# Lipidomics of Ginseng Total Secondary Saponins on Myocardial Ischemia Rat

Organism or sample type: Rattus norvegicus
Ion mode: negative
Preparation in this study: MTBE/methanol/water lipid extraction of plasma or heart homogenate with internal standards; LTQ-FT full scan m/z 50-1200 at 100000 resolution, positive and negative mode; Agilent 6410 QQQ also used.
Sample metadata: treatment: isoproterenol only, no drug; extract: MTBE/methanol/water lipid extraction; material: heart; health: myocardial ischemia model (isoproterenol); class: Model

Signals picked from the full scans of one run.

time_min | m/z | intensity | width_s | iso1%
12.53 | 864.612 | 8.8e3 | 8 | 72
12.53 | 419.298 | 5.3e3 | 4 | -
12.55 | 842.592 | 9.7e3 | 6 | 44
12.55 | 862.561 | 9.3e3 | 5 | -
12.55 | 761.533 | 6.8e3 | 4 | -
12.55 | 906.622 | 6.5e3 | 6 | -
12.55 | 862.521 | 5.7e3 | 3 | -
12.56 | 718.539 | 8.3e3 | 4 | -
12.56 | 778.804 | 3.2e3 | 4 | -
12.56 | 924.507 | 2.7e3 | 5 | -
12.58 | 814.596 | 1.1e4 | 7 | -
12.60 | 402.292 | 1.3e4 | 4 | -
12.60 | 744.554 | 9.0e3 | 7 | -
12.61 | 724.528 | 5.6e3 | 7 | -
12.61 | 855.131 | 3.4e3 | 6 | -
12.63 | 844.562 | 1.3e4 | 7 | -
12.63 | 791.523 | 1.0e4 | 5 | -
12.63 | 854.814 | 8.6e3 | 5 | -
12.63 | 854.868 | 6.6e3 | 9 | 117
12.63 | 827.629 | 6.5e3 | 5 | -
12.63 | 854.822 | 6.4e3 | 4 | -
12.63 | 854.893 | 6.3e3 | 5 | -
12.63 | 854.857 | 6.1e3 | 5 | -
12.63 | 854.911 | 6.1e3 | 4 | 116
12.63 | 854.251 | 4.6e3 | 4 | -
12.63 | 855.230 | 3.6e3 | 5 | -
12.63 | 804.406 | 2.9e3 | 5 | -
12.64 | 855.142 | 5.1e3 | 7 | 138
12.64 | 855.281 | 4.2e3 | 8 | -
12.64 | 854.981 | 4.0e3 | 8 | -
12.66 | 536.504 | 1.0e4 | 5 | -
12.68 | 820.561 | 1.3e4 | 7 | -
12.68 | 749.533 | 9.5e3 | 4 | -
12.68 | 830.287 | 5.9e3 | 5 | 126
12.68 | 831.706 | 5.9e3 | 5 | -
12.68 | 830.869 | 4.8e3 | 4 | -
12.68 | 830.246 | 4.6e3 | 8 | -
12.69 | 830.304 | 6.8e3 | 6 | 114
12.69 | 830.328 | 6.3e3 | 7 | 76
12.69 | 831.683 | 6.2e3 | 5 | -
12.69 | 830.826 | 6.0e3 | 4 | -
12.69 | 830.336 | 6.0e3 | 4 | 120
12.69 | 830.818 | 6.0e3 | 4 | -
12.69 | 831.733 | 5.8e3 | 4 | -
12.69 | 830.269 | 5.8e3 | 4 | 137
12.69 | 830.860 | 5.6e3 | 3 | -
12.69 | 831.714 | 4.9e3 | 4 | -
12.69 | 830.279 | 4.5e3 | 6 | -
12.69 | 831.431 | 4.5e3 | 5 | -
12.69 | 829.977 | 4.0e3 | 7 | 125
12.69 | 830.204 | 3.9e3 | 6 | -
12.69 | 830.145 | 3.5e3 | 5 | -
12.71 | 608.525 | 1.1e4 | 5 | -
12.71 | 853.643 | 1.0e4 | 8 | -
12.71 | 847.580 | 9.7e3 | 5 | -
12.71 | 830.881 | 4.6e3 | 5 | -
12.72 | 830.943 | 2.7e3 | 7 | -
12.74 | 829.533 | 6.2e3 | 9 | -
12.74 | 762.526 | 3.9e3 | 5 | -
12.74 | 766.842 | 3.7e3 | 8 | -
12.74 | 767.399 | 2.9e3 | 9 | -
12.76 | 814.559 | 1.1e4 | 5 | -
12.76 | 766.739 | 5.7e3 | 5 | -
12.76 | 766.761 | 5.7e3 | 4 | 62
12.76 | 766.789 | 5.6e3 | 4 | -
12.76 | 766.283 | 5.5e3 | 5 | 222
12.76 | 766.747 | 5.3e3 | 6 | -
12.76 | 766.270 | 5.0e3 | 6 | 124
12.76 | 766.769 | 4.4e3 | 8 | -
12.76 | 766.133 | 3.8e3 | 5 | -
12.76 | 766.811 | 3.7e3 | 7 | -
12.76 | 766.232 | 3.4e3 | 8 | -
12.76 | 767.230 | 3.4e3 | 7 | -
12.76 | 765.962 | 2.9e3 | 5 | 124
12.76 | 766.978 | 2.6e3 | 4 | -
12.77 | 866.627 | 1.2e4 | 9 | 72
12.77 | 850.499 | 7.1e3 | 9 | -
12.77 | 767.166 | 3.9e3 | 6 | -
12.79 | 584.525 | 1.3e4 | 6 | -
12.79 | 852.575 | 4.7e3 | 10 | -
12.80 | 805.533 | 4.9e3 | 9 | -
12.80 | 906.622 | 3.4e3 | 5 | -
12.82 | 858.583 | 1.1e4 | 6 | 49
12.82 | 899.611 | 2.8e3 | 8 | -
12.84 | 596.525 | 1.2e4 | 4 | -
12.84 | 866.591 | 7.9e3 | 8 | -
12.84 | 841.643 | 6.2e3 | 5 | -
12.85 | 878.604 | 1.3e4 | 4 | -
12.85 | 848.541 | 1.1e4 | 4 | -
12.85 | 836.542 | 9.1e3 | 7 | 61
12.85 | 922.579 | 8.9e3 | 6 | -
12.85 | 853.576 | 7.9e3 | 6 | -
12.85 | 878.589 | 5.1e3 | 7 | -
12.85 | 872.563 | 4.9e3 | 6 | -
12.87 | 885.548 | 7.1e3 | 9 | -
12.87 | 846.561 | 5.5e3 | 6 | -
12.87 | 829.579 | 5.4e3 | 13 | -
12.87 | 742.520 | 5.2e3 | 4 | -
12.89 | 845.633 | 6.0e3 | 9 | -
12.90 | 823.581 | 1.1e4 | 8 | -
12.90 | 746.570 | 7.9e3 | 4 | -
12.90 | 807.570 | 3.2e3 | 6 | -
12.92 | 702.543 | 1.3e4 | 7 | 42
12.92 | 1014.710 | 8.7e3 | 5 | -
12.94 | 772.585 | 1.3e4 | 7 | -
12.94 | 795.553 | 1.2e4 | 6 | -
12.94 | 757.558 | 1.0e4 | 10 | -
12.94 | 832.844 | 5.6e3 | 7 | -
12.94 | 832.367 | 4.5e3 | 7 | 89
12.94 | 832.384 | 4.2e3 | 7 | 198
12.94 | 832.858 | 4.2e3 | 5 | -
12.94 | 833.013 | 3.4e3 | 4 | 146
12.94 | 832.183 | 3.2e3 | 4 | -
12.95 | 916.567 | 9.9e3 | 9 | -
12.95 | 824.574 | 5.4e3 | 9 | -
12.95 | 833.846 | 5.1e3 | 5 | -
12.95 | 832.358 | 4.4e3 | 6 | 90
12.95 | 832.325 | 4.1e3 | 6 | 141
12.95 | 832.154 | 3.9e3 | 4 | -
12.95 | 832.962 | 3.4e3 | 7 | -
12.95 | 832.233 | 3.4e3 | 4 | -
12.95 | 833.746 | 3.4e3 | 5 | -
12.95 | 832.079 | 3.2e3 | 6 | 220
12.95 | 832.936 | 3.0e3 | 6 | 127
12.95 | 833.811 | 2.6e3 | 5 | -
12.97 | 743.607 | 7.5e3 | 5 | -
12.97 | 832.818 | 6.3e3 | 5 | -
12.97 | 832.275 | 5.1e3 | 6 | 110
12.97 | 779.563 | 4.9e3 | 6 | -
12.97 | 832.903 | 4.6e3 | 6 | -
12.97 | 832.879 | 4.5e3 | 7 | -
12.97 | 832.342 | 4.3e3 | 8 | 156
12.97 | 832.249 | 4.1e3 | 5 | -
12.97 | 832.301 | 3.8e3 | 8 | 131
12.97 | 832.282 | 2.6e3 | 8 | -
12.98 | 728.559 | 1.4e4 | 7 | -
12.98 | 968.582 | 8.0e3 | 9 | -
13.00 | 414.821 | 1.1e4 | 4 | -
13.00 | 856.591 | 7.9e3 | 15 | -
13.00 | 926.610 | 7.7e3 | 7 | -
13.00 | 637.504 | 5.5e3 | 4 | -
13.02 | 844.561 | 9.0e3 | 5 | -
13.02 | 786.525 | 7.9e3 | 6 | -
13.02 | 789.547 | 5.5e3 | 7 | -
13.02 | 834.022 | 2.3e3 | 9 | -
13.03 | 590.551 | 1.3e4 | 4 | -
13.03 | 800.624 | 1.2e4 | 5 | 53
13.03 | 767.606 | 4.4e3 | 6 | -
13.05 | 828.515 | 7.4e3 | 7 | 80
13.05 | 745.519 | 5.6e3 | 8 | -
13.05 | 865.501 | 4.2e3 | 20 | -
13.05 | 790.595 | 4.1e3 | 8 | -
13.05 | 745.578 | 3.2e3 | 4 | -
13.06 | 808.584 | 1.1e4 | 6 | -
13.06 | 838.557 | 8.0e3 | 6 | -
13.08 | 858.678 | 8.5e3 | 5 | -
13.08 | 754.575 | 3.0e3 | 4 | -
13.10 | 849.668 | 5.7e3 | 4 | -
13.11 | 1002.709 | 1.3e4 | 5 | 73
13.11 | 914.610 | 5.7e3 | 5 | -
13.11 | 757.543 | 4.0e3 | 7 | -
13.13 | 869.674 | 1.3e4 | 5 | 52
13.13 | 848.576 | 1.2e4 | 5 | -
13.13 | 695.525 | 1.0e4 | 4 | -
13.13 | 778.559 | 9.0e3 | 19 | -
13.13 | 864.486 | 8.8e3 | 20 | -
13.13 | 408.821 | 5.5e3 | 4 | -
13.13 | 740.521 | 2.6e3 | 9 | -
13.13 | 858.524 | 2.4e3 | 5 | -
13.15 | 737.556 | 9.7e3 | 9 | 53
13.15 | 939.640 | 3.9e3 | 8 | -
13.15 | 747.516 | 2.9e3 | 21 | -
13.16 | 827.561 | 1.2e4 | 12 | -
13.16 | 421.829 | 9.7e3 | 6 | -
13.16 | 656.582 | 8.1e3 | 4 | -
13.16 | 979.632 | 6.2e3 | 6 | -
13.16 | 923.505 | 5.3e3 | 11 | -
13.16 | 613.504 | 5.3e3 | 6 | -
13.16 | 864.572 | 4.8e3 | 10 | -
13.16 | 890.587 | 4.7e3 | 5 | 56
13.16 | 899.581 | 3.9e3 | 10 | -
13.16 | 1159.717 | 3.7e3 | 10 | -
13.16 | 738.506 | 3.0e3 | 17 | -
13.16 | 795.551 | 2.4e3 | 4 | -
13.16 | 817.614 | 2.3e3 | 6 | -
13.16 | 682.599 | 1.9e3 | 6 | -
13.18 | 847.653 | 7.9e3 | 7 | -
13.18 | 872.681 | 7.4e3 | 6 | -
13.18 | 715.550 | 7.0e3 | 7 | 48
13.18 | 849.466 | 3.0e3 | 13 | -
13.18 | 650.553 | 2.5e3 | 4 | -
13.20 | 1103.732 | 8.8e3 | 6 | -
13.20 | 582.509 | 6.9e3 | 8 | -
13.21 | 656.515 | 1.2e4 | 7 | -
13.21 | 1084.713 | 1.0e4 | 5 | 65
13.21 | 1199.751 | 5.0e3 | 6 | -
13.21 | 861.548 | 3.3e3 | 16 | -
13.21 | 872.563 | 2.9e3 | 10 | -
13.21 | 865.485 | 2.5e3 | 7 | -
13.23 | 908.650 | 1.2e4 | 4 | -
13.23 | 936.667 | 9.7e3 | 5 | -
13.23 | 944.703 | 9.3e3 | 4 | -
13.23 | 928.625 | 9.0e3 | 6 | -
13.23 | 873.669 | 7.1e3 | 5 | -
13.23 | 704.558 | 6.2e3 | 7 | -
13.23 | 970.720 | 4.9e3 | 5 | -
13.23 | 655.506 | 4.9e3 | 5 | -
13.23 | 870.547 | 2.0e3 | 6 | -
13.25 | 730.574 | 1.4e4 | 6 | -
13.25 | 887.656 | 1.2e4 | 8 | 36
13.25 | 910.654 | 1.2e4 | 5 | -
13.25 | 1080.736 | 5.5e3 | 5 | -
13.25 | 878.590 | 5.1e3 | 11 | -
13.25 | 922.578 | 4.4e3 | 18 | -
13.26 | 941.636 | 1.4e4 | 8 | 62
13.26 | 462.831 | 5.6e3 | 7 | -
13.26 | 982.689 | 4.9e3 | 5 | -
13.26 | 858.716 | 4.0e3 | 9 | -
13.26 | 858.815 | 2.8e3 | 9 | -
13.26 | 857.923 | 2.0e3 | 5 | -
13.26 | 859.236 | 1.6e3 | 7 | -
13.28 | 771.638 | 1.1e4 | 5 | 63
13.28 | 858.644 | 6.4e3 | 7 | -
13.28 | 858.735 | 5.8e3 | 9 | -
13.28 | 896.687 | 5.6e3 | 7 | -
13.28 | 938.653 | 5.0e3 | 4 | -
13.28 | 858.706 | 4.9e3 | 7 | -
13.28 | 832.588 | 3.2e3 | 15 | -
13.28 | 857.937 | 3.1e3 | 6 | -
13.30 | 821.630 | 1.3e4 | 7 | 43
13.30 | 915.619 | 1.1e4 | 6 | 47
13.30 | 797.654 | 1.1e4 | 7 | -
13.30 | 912.669 | 1.0e4 | 7 | 79
13.30 | 415.834 | 9.4e3 | 5 | -
13.30 | 849.638 | 5.8e3 | 6 | -
13.30 | 449.823 | 5.1e3 | 5 | -
13.30 | 889.617 | 4.0e3 | 7 | -
13.31 | 858.583 | 2.9e3 | 7 | -
13.31 | 858.776 | 2.5e3 | 5 | -
13.33 | 857.198 | 3.1e3 | 8 | -
13.35 | 628.543 | 9.9e3 | 5 | -
13.35 | 706.560 | 9.0e3 | 4 | 48
13.35 | 823.604 | 6.6e3 | 5 | -
13.35 | 1161.735 | 6.0e3 | 15 | 75
13.35 | 954.234 | 4.9e3 | 5 | -
13.35 | 942.656 | 3.6e3 | 12 | -
13.35 | 857.882 | 2.9e3 | 7 | -
13.35 | 925.544 | 1.8e3 | 8 | -
13.36 | 769.622 | 1.2e4 | 6 | -
13.36 | 896.643 | 1.1e4 | 5 | 71
13.36 | 922.659 | 9.6e3 | 5 | 60
13.36 | 782.651 | 8.6e3 | 4 | -
13.36 | 808.666 | 7.8e3 | 5 | 64
13.36 | 1187.703 | 5.3e3 | 17 | 85
13.36 | 861.670 | 4.9e3 | 6 | -
13.38 | 798.601 | 1.3e4 | 7 | 33
13.38 | 618.583 | 1.2e4 | 7 | 40
13.38 | 654.559 | 9.5e3 | 6 | -
13.38 | 732.575 | 8.1e3 | 6 | -
13.38 | 743.606 | 7.5e3 | 4 | 56
13.40 | 734.629 | 5.0e3 | 4 | -
13.40 | 804.631 | 1.8e3 | 16 | -
13.41 | 901.662 | 1.1e4 | 5 | -
13.41 | 927.679 | 9.5e3 | 6 | 56
13.41 | 761.573 | 9.1e3 | 6 | -
13.41 | 824.617 | 5.5e3 | 7 | -
13.41 | 922.578 | 3.8e3 | 18 | -
13.43 | 820.643 | 6.2e3 | 5 | -
13.43 | 966.660 | 3.6e3 | 14 | -
13.43 | 828.575 | 3.2e3 | 7 | -
13.43 | 723.557 | 2.7e3 | 8 | -
13.45 | 1031.732 | 1.1e4 | 5 | 77
13.45 | 812.662 | 5.4e3 | 4 | -
13.45 | 926.647 | 3.7e3 | 8 | -
13.45 | 900.593 | 2.9e3 | 7 | -
13.47 | 939.677 | 1.4e4 | 5 | 37
13.47 | 856.687 | 1.1e4 | 6 | -
13.47 | 830.671 | 1.1e4 | 5 | -
13.47 | 877.700 | 9.7e3 | 5 | 59
13.47 | 422.842 | 8.8e3 | 5 | 32
13.47 | 785.653 | 8.4e3 | 6 | 38
13.47 | 903.632 | 8.2e3 | 5 | -
13.47 | 456.831 | 5.1e3 | 4 | -
13.47 | 1055.732 | 4.0e3 | 9 | -
13.47 | 846.707 | 3.0e3 | 9 | -
13.47 | 846.724 | 2.7e3 | 4 | -
13.47 | 707.527 | 2.1e3 | 7 | -
13.47 | 665.632 | 2.1e3 | 9 | -
13.47 | 846.798 | 1.6e3 | 4 | -
13.47 | 846.810 | 1.4e3 | 5 | -
13.48 | 862.665 | 1.4e4 | 6 | 42
13.48 | 684.614 | 1.0e4 | 6 | -
13.48 | 1049.637 | 8.0e3 | 7 | 49
13.48 | 858.621 | 6.8e3 | 7 | -
13.48 | 1081.748 | 5.5e3 | 6 | 93
13.48 | 930.656 | 4.6e3 | 5 | -
13.48 | 874.632 | 3.7e3 | 4 | -
13.48 | 725.509 | 3.1e3 | 22 | -
13.50 | 606.583 | 6.7e3 | 5 | -
13.50 | 643.532 | 6.1e3 | 3 | -
13.50 | 997.623 | 5.5e3 | 6 | 60
13.50 | 836.617 | 4.7e3 | 5 | -
13.50 | 885.464 | 1.7e3 | 15 | -
13.50 | 845.849 | 1.3e3 | 7 | -
13.50 | 914.725 | 1.1e3 | 6 | -
13.52 | 875.687 | 9.6e3 | 11 | -
13.52 | 828.553 | 8.2e3 | 14 | -
13.52 | 874.698 | 6.6e3 | 5 | -
13.52 | 768.545 | 2.9e3 | 6 | -
13.52 | 835.531 | 2.6e3 | 8 | -
13.52 | 886.553 | 2.6e3 | 6 | -
13.54 | 779.598 | 5.3e3 | 4 | -
13.54 | 910.659 | 3.7e3 | 4 | -
13.54 | 991.699 | 3.6e3 | 7 | -
13.54 | 705.603 | 2.8e3 | 5 | -
13.54 | 872.561 | 2.7e3 | 8 | -
13.54 | 747.518 | 2.0e3 | 8 | -
13.54 | 846.540 | 1.5e3 | 6 | -
13.55 | 632.598 | 1.4e4 | 7 | 48
13.55 | 668.574 | 1.0e4 | 6 | 68
13.55 | 708.613 | 9.6e3 | 6 | -
13.55 | 938.684 | 9.5e3 | 5 | 58
13.55 | 746.591 | 7.5e3 | 5 | 69
13.55 | 757.622 | 5.8e3 | 5 | -
13.55 | 1008.711 | 4.5e3 | 5 | -
13.55 | 803.563 | 4.2e3 | 8 | -
13.55 | 662.609 | 2.6e3 | 5 | -
13.55 | 899.581 | 2.5e3 | 17 | -
13.55 | 870.548 | 1.8e3 | 8 | -
13.57 | 972.735 | 5.5e3 | 7 | 83
13.57 | 767.584 | 4.0e3 | 4 | -
13.57 | 965.685 | 3.2e3 | 7 | -
13.57 | 695.562 | 3.2e3 | 5 | -
13.57 | 509.371 | 3.0e3 | 4 | -
13.57 | 956.659 | 3.0e3 | 4 | -
13.57 | 693.565 | 2.6e3 | 14 | -
13.57 | 738.507 | 2.5e3 | 25 | -
13.57 | 729.409 | 2.4e3 | 16 | -
13.57 | 865.502 | 1.9e3 | 16 | -
13.59 | 593.355 | 3.4e3 | 15 | -
13.61 | 847.692 | 1.1e4 | 6 | 53
13.61 | 436.341 | 9.8e3 | 5 | -
13.61 | 949.671 | 8.5e3 | 82 | -
13.61 | 1008.657 | 8.5e3 | 5 | 47
13.61 | 911.694 | 8.0e3 | 5 | -
13.61 | 939.641 | 4.9e3 | 18 | -
13.61 | 1057.748 | 4.5e3 | 10 | 63
13.61 | 747.564 | 4.1e3 | 16 | -
13.61 | 677.496 | 3.6e3 | 32 | -
13.61 | 762.513 | 3.3e3 | 23 | -
13.62 | 914.684 | 1.2e4 | 7 | 72
13.62 | 1063.653 | 9.5e3 | 8 | -
13.62 | 953.693 | 5.6e3 | 6 | -
13.62 | 859.092 | 1.8e3 | 7 | 189
13.62 | 600.388 | 1.5e3 | 5 | -
13.64 | 917.649 | 1.1e4 | 8 | 61
13.64 | 898.701 | 1.1e4 | 7 | 51
13.64 | 463.839 | 8.4e3 | 6 | 39
13.64 | 1011.640 | 7.8e3 | 9 | -
13.64 | 860.721 | 4.4e3 | 7 | -
13.64 | 860.822 | 2.6e3 | 5 | -
13.64 | 859.983 | 2.4e3 | 4 | 74
13.64 | 859.358 | 2.2e3 | 6 | -
13.66 | 799.670 | 1.4e4 | 6 | 46
13.66 | 850.632 | 9.3e3 | 5 | 57
13.66 | 944.672 | 4.9e3 | 8 | 77
13.66 | 860.631 | 4.1e3 | 7 | -
13.66 | 860.785 | 4.0e3 | 5 | -
13.66 | 860.813 | 3.6e3 | 6 | -
13.66 | 859.409 | 3.2e3 | 4 | 75
13.66 | 860.000 | 3.1e3 | 5 | -
13.66 | 859.374 | 2.7e3 | 5 | 136
13.66 | 859.901 | 2.7e3 | 8 | -
13.66 | 859.427 | 2.6e3 | 5 | 92
13.66 | 859.339 | 2.4e3 | 6 | -
13.66 | 860.517 | 2.1e3 | 5 | 141
13.66 | 860.082 | 2.0e3 | 7 | 119
13.66 | 861.153 | 1.7e3 | 6 | -
13.66 | 860.452 | 1.5e3 | 5 | 247
13.66 | 859.118 | 1.5e3 | 10 | 152
13.66 | 859.322 | 1.5e3 | 7 | -
13.67 | 1064.657 | 5.0e3 | 8 | -
13.67 | 676.625 | 3.8e3 | 6 | -
13.67 | 860.830 | 3.6e3 | 6 | -
13.67 | 950.674 | 3.6e3 | 50 | -
13.67 | 882.701 | 3.5e3 | 6 | -
13.69 | 1007.733 | 1.1e4 | 5 | 57
13.69 | 736.646 | 1.1e4 | 7 | 43
13.69 | 684.588 | 1.0e4 | 9 | 56
13.69 | 710.629 | 5.6e3 | 6 | -
13.69 | 698.630 | 4.9e3 | 6 | -
13.69 | 966.689 | 4.9e3 | 10 | -
13.69 | 428.344 | 3.8e3 | 6 | -
13.69 | 868.604 | 2.4e3 | 4 | -
13.69 | 696.614 | 2.4e3 | 5 | -
13.69 | 861.352 | 1.6e3 | 8 | -
13.71 | 810.683 | 1.3e4 | 6 | 41
13.71 | 1033.747 | 1.2e4 | 4 | 46
13.71 | 1032.758 | 7.3e3 | 5 | -
13.71 | 656.575 | 7.2e3 | 7 | 45
